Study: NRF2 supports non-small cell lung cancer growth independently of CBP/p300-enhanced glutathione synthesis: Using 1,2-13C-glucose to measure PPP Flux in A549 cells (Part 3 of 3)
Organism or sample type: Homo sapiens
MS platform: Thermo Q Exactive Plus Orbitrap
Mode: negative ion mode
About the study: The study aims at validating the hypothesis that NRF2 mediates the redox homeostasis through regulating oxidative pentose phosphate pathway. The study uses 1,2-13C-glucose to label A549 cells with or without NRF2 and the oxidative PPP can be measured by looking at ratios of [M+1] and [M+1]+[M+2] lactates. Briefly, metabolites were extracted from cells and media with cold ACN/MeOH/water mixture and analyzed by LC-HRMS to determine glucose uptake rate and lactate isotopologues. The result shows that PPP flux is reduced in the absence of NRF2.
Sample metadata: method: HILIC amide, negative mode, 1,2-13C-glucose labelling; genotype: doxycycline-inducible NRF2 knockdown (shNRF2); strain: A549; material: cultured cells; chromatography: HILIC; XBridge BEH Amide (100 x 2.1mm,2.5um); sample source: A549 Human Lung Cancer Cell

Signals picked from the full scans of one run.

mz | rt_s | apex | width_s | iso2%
134.894 | 299 | 3.7e5 | 5 | -
61.017 | 299 | 5.0e6 | 6 | -
304.079 | 299 | 2.9e6 | 2 | 10
60.992 | 299 | 2.7e6 | 5 | -
91.030 | 299 | 1.4e6 | 4 | -
275.089 | 299 | 1.4e6 | 2 | 21
133.008 | 299 | 5.3e5 | 7 | -
158.911 | 299 | 4.4e5 | 18 | -
211.005 | 299 | 3.9e5 | 3 | -
140.011 | 299 | 2.1e6 | 4 | -
132.964 | 299 | 6.0e5 | 3 | -
228.921 | 299 | 4.9e5 | 5 | -
402.056 | 299 | 3.7e5 | 2 | -
117.009 | 299 | 7.5e5 | 1 | -
183.004 | 299 | 3.7e5 | 2 | -
570.129 | 300 | 5.0e5 | 1 | -
219.014 | 300 | 4.0e5 | 5 | -
371.538 | 300 | 3.5e5 | 3 | -
90.046 | 300 | 5.7e5 | 17 | -
338.067 | 300 | 3.9e6 | 3 | 10
114.055 | 300 | 2.0e6 | 2 | -
149.008 | 300 | 1.3e6 | 3 | -
224.971 | 300 | 7.9e5 | 3 | -
385.002 | 300 | 7.8e5 | 3 | -
204.014 | 300 | 7.2e5 | 3 | -
403.999 | 300 | 3.5e5 | 4 | -
112.936 | 300 | 3.5e5 | 3 | -
264.039 | 301 | 4.7e6 | 3 | -
363.020 | 301 | 4.5e6 | 3 | -
364.968 | 301 | 4.4e6 | 3 | -
196.894 | 301 | 3.4e6 | 4 | -
451.036 | 301 | 1.7e6 | 2 | -
355.038 | 301 | 1.6e6 | 3 | -
347.046 | 301 | 1.4e6 | 3 | -
210.991 | 301 | 1.2e6 | 2 | -
453.042 | 301 | 1.1e6 | 2 | -
530.089 | 301 | 1.1e6 | 2 | -
203.014 | 301 | 9.1e5 | 3 | -
239.982 | 301 | 8.9e5 | 2 | -
284.911 | 301 | 8.2e5 | 3 | -
261.030 | 301 | 7.2e5 | 3 | -
553.075 | 301 | 7.1e5 | 2 | -
287.025 | 301 | 6.9e5 | 3 | -
286.918 | 301 | 5.7e5 | 4 | -
178.883 | 301 | 5.2e5 | 3 | -
167.996 | 301 | 5.0e5 | 2 | -
421.025 | 301 | 4.5e5 | 2 | -
197.894 | 301 | 4.4e5 | 3 | -
399.064 | 301 | 3.8e5 | 2 | -
152.985 | 301 | 5.2e5 | 2 | -
423.032 | 301 | 4.7e5 | 2 | -
162.968 | 301 | 4.4e5 | 3 | -
157.013 | 301 | 4.1e5 | 3 | -
198.955 | 301 | 3.0e6 | 2 | -
288.950 | 301 | 3.4e5 | 4 | -
154.965 | 301 | 1.9e6 | 2 | -
116.982 | 302 | 3.7e5 | 9 | -
61.017 | 302 | 5.0e6 | 2 | -
194.905 | 302 | 8.7e5 | 7 | -
82.953 | 302 | 8.2e5 | 8 | -
304.553 | 302 | 6.3e5 | 2 | -
610.113 | 302 | 4.7e5 | 2 | 33
261.073 | 302 | 1.8e6 | 2 | 11
233.030 | 302 | 4.2e5 | 2 | -
84.950 | 302 | 3.5e5 | 8 | -
155.001 | 302 | 3.4e6 | 7 | -
112.050 | 302 | 3.3e6 | 15 | -
105.037 | 302 | 5.9e5 | 7 | -
60.992 | 303 | 2.8e6 | 7 | -
200.965 | 303 | 4.8e5 | 1 | -
99.925 | 303 | 4.1e5 | 1 | -
89.023 | 303 | 3.9e6 | 5 | -
243.895 | 303 | 1.1e6 | 1 | -
135.028 | 303 | 1.1e6 | 1 | -
155.915 | 303 | 8.2e5 | 1 | -
287.922 | 303 | 6.4e5 | 2 | -
110.969 | 303 | 4.1e5 | 1 | -
71.013 | 303 | 1.4e6 | 2 | -
91.030 | 303 | 1.4e6 | 3 | -
134.019 | 303 | 3.6e5 | 2 | -
61.017 | 304 | 4.8e6 | 1 | -
229.046 | 304 | 4.0e6 | 3 | 16
324.083 | 304 | 7.4e5 | 2 | -
448.109 | 304 | 4.8e5 | 2 | -
122.984 | 304 | 3.4e6 | 1 | -
132.029 | 304 | 2.6e6 | 2 | -
249.064 | 304 | 1.4e6 | 3 | -
272.054 | 304 | 3.5e5 | 5 | -
89.023 | 304 | 4.6e6 | 4 | -
71.013 | 304 | 1.9e6 | 1 | -
225.064 | 304 | 1.7e6 | 3 | -
135.029 | 304 | 1.5e6 | 2 | -
154.061 | 304 | 1.5e6 | 3 | -
248.060 | 304 | 1.3e6 | 3 | -
411.130 | 304 | 1.2e6 | 3 | -
197.057 | 304 | 1.0e6 | 3 | -
113.034 | 304 | 8.8e5 | 3 | -
195.050 | 304 | 8.4e5 | 3 | -
463.102 | 304 | 7.8e5 | 3 | -
169.039 | 304 | 5.3e5 | 3 | -
